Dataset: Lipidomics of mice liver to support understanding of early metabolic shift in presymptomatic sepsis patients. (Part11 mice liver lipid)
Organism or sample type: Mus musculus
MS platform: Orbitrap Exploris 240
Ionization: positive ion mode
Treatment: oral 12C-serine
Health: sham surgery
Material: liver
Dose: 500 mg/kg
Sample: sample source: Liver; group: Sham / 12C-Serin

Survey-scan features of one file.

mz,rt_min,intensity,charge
955.244,6.63,2.6e5,-
762.507,6.64,5.6e5,-
842.591,6.64,5.3e5,1
911.219,6.64,3.7e5,-
819.575,6.64,3.0e5,-
839.527,6.65,2.8e5,-
288.922,6.65,2.6e5,-
753.525,6.66,9.8e5,-
781.557,6.66,8.3e5,-
835.577,6.66,7.2e5,1
767.536,6.66,7.0e5,-
820.585,6.66,6.8e5,1
371.241,6.66,6.5e5,-
986.215,6.66,6.3e5,-
214.918,6.66,4.3e5,-
331.248,6.66,3.5e5,-
282.905,6.66,3.4e5,-
904.590,6.66,3.4e5,-
628.193,6.66,2.8e5,-
715.510,6.67,1.3e6,-
858.600,6.67,1.1e6,1
371.264,6.67,9.7e5,2
987.217,6.67,6.5e5,1
766.574,6.67,4.3e5,-
892.299,6.67,3.3e5,-
908.313,6.68,3.8e5,-
1000.268,6.69,1.4e6,1
864.228,6.70,4.5e5,-
774.047,6.70,4.3e5,-
725.557,6.72,2.2e6,1
962.530,6.72,1.1e6,-
990.525,6.72,6.4e5,-
865.231,6.72,5.8e5,-
892.533,6.72,3.2e5,-
896.539,6.73,2.0e6,-
913.526,6.73,5.1e5,-
890.523,6.74,3.1e6,-
1263.820,6.74,1.1e6,-
706.584,6.74,9.2e5,-
1271.310,6.74,9.0e5,-
1231.835,6.75,3.3e6,2
860.036,6.75,1.7e6,2
847.534,6.75,1.3e6,-
827.549,6.75,1.1e6,-
958.511,6.76,1.0e6,-
227.450,6.76,9.9e5,-
1228.322,6.77,3.8e6,2
836.197,6.77,3.1e6,1
201.639,6.77,2.0e6,-
1262.820,6.77,1.6e6,2
1278.325,6.77,1.2e6,2
1271.807,6.77,1.2e6,-
893.534,6.77,8.6e5,-
1236.820,6.77,7.4e5,-
203.086,6.78,3.6e6,-
1255.834,6.78,2.3e6,-
859.539,6.78,1.7e6,-
640.232,6.78,1.5e6,-
928.591,6.78,1.4e6,1
201.646,6.79,3.3e6,2
422.762,6.79,2.5e6,2
641.231,6.79,1.3e6,-
1230.836,6.79,1.1e6,-
201.768,6.79,1.1e6,-
1269.820,6.79,1.0e6,1
1096.073,6.79,9.9e5,-
642.228,6.79,8.8e5,-
817.558,6.80,2.9e6,2
1231.332,6.80,2.9e6,-
891.524,6.80,2.0e6,-
1296.808,6.80,9.4e5,-
879.656,6.80,8.7e5,-
862.550,6.80,7.9e5,-
818.560,6.81,2.4e6,-
1230.331,6.81,1.8e6,-
827.049,6.81,1.5e6,-
1262.320,6.81,1.4e6,1
894.536,6.81,9.5e5,-
1222.849,6.81,8.6e5,-
826.545,6.82,3.2e6,-
1270.320,6.82,1.0e6,-
829.054,6.84,2.7e6,1
831.563,6.84,2.0e6,-
915.194,6.84,1.7e6,-
1254.329,6.84,1.4e6,2
1256.334,6.84,1.3e6,-
1258.304,6.84,6.3e5,-
910.218,6.85,1.2e6,-
958.510,6.85,9.4e5,1
990.525,6.85,8.8e5,-
1269.326,6.85,5.9e5,-
897.544,6.86,1.5e6,-
962.529,6.86,1.4e6,1
886.510,6.86,7.9e5,-
948.492,6.86,5.1e5,-
487.741,6.86,5.0e5,-
912.197,6.87,3.6e6,1
913.528,6.87,7.4e5,-
1026.497,6.87,3.5e5,-
812.323,6.88,7.8e5,1
792.551,6.88,6.6e5,-
864.623,6.88,5.2e5,1
842.561,6.88,3.1e5,-
941.229,6.89,1.3e6,1
940.228,6.89,1.1e6,-
968.259,6.89,9.4e5,1
916.194,6.89,9.0e5,-
878.284,6.89,5.9e5,-
954.244,6.89,4.1e5,-
935.125,6.89,3.3e5,-
956.244,6.89,3.3e5,-
918.153,6.89,3.2e5,-
1268.339,6.89,3.1e5,2
1164.136,6.90,6.1e5,1
933.127,6.90,3.3e5,-
728.521,6.91,5.6e5,-
873.047,6.91,3.1e5,-
939.251,6.93,3.1e5,-
788.231,6.93,2.9e5,-
760.201,6.95,1.0e6,1
938.249,6.95,2.8e5,-
876.181,6.96,2.9e5,1
911.218,6.97,1.1e6,-
1000.267,6.97,6.9e5,-
990.214,6.97,4.4e5,1
1043.277,6.97,4.2e5,1
760.629,6.97,3.9e5,-
986.216,6.98,1.4e6,1
922.555,6.98,9.1e5,1
1001.269,6.98,7.0e5,1
1076.286,6.98,4.3e5,-
839.052,6.98,3.0e5,-
952.535,6.98,2.8e5,-
988.547,6.99,6.4e5,1
435.770,6.99,4.7e5,2
851.560,6.99,4.4e5,-
912.522,6.99,4.3e5,-
859.529,6.99,4.1e5,-
1016.246,6.99,3.9e5,-
1075.288,6.99,3.8e5,-
1074.288,6.99,3.0e5,-
953.536,6.99,3.0e5,-
870.541,7.00,3.5e6,1
790.538,7.00,8.1e5,1
890.638,7.00,4.3e5,1
1016.541,7.00,4.3e5,1
1014.247,7.00,3.9e5,-
795.574,7.00,3.6e5,-
208.150,7.00,3.5e5,-
1042.278,7.00,3.3e5,-
843.572,7.00,3.2e5,2
833.721,7.00,2.9e5,-
805.557,7.00,2.8e5,-
1066.522,7.00,2.7e5,-
1293.856,7.00,2.6e5,2
916.537,7.01,1.1e6,1
833.506,7.01,6.1e5,-
855.068,7.01,5.7e5,-
984.527,7.01,5.3e5,1
939.544,7.01,4.0e5,1
500.749,7.01,3.6e5,-
858.527,7.02,7.6e5,-
792.592,7.02,7.4e5,1
779.233,7.02,4.1e5,1
855.248,7.02,3.9e5,-
852.062,7.02,3.8e5,-
874.490,7.02,3.7e5,1
906.507,7.02,3.1e5,-
752.522,7.03,1.0e6,1
224.128,7.03,9.4e5,-
715.510,7.03,3.0e5,1
1015.246,7.03,3.0e5,-
686.219,7.04,2.1e6,1
879.285,7.05,4.1e5,1
907.312,7.05,2.8e5,-
748.185,7.05,2.6e5,-
714.507,7.07,7.0e5,-
236.168,7.07,2.6e5,-
778.231,7.09,8.3e5,-
884.497,7.12,3.0e5,1
745.192,7.14,1.0e6,-
771.274,7.14,8.2e5,-
785.285,7.14,7.9e5,-
864.232,7.14,6.5e5,-
282.905,7.14,4.7e5,-
732.445,7.14,2.9e5,-
804.265,7.14,2.9e5,-
800.322,7.15,2.3e6,1
765.193,7.15,9.2e5,1
429.089,7.15,9.0e5,1
816.507,7.15,7.5e5,1
758.276,7.15,6.7e5,1
866.227,7.15,5.2e5,1
906.315,7.15,4.1e5,-
770.277,7.15,3.5e5,-
733.642,7.15,3.3e5,-
819.277,7.15,2.9e5,-
667.176,7.16,3.2e6,1
790.248,7.16,2.5e6,1
786.311,7.16,1.9e6,1
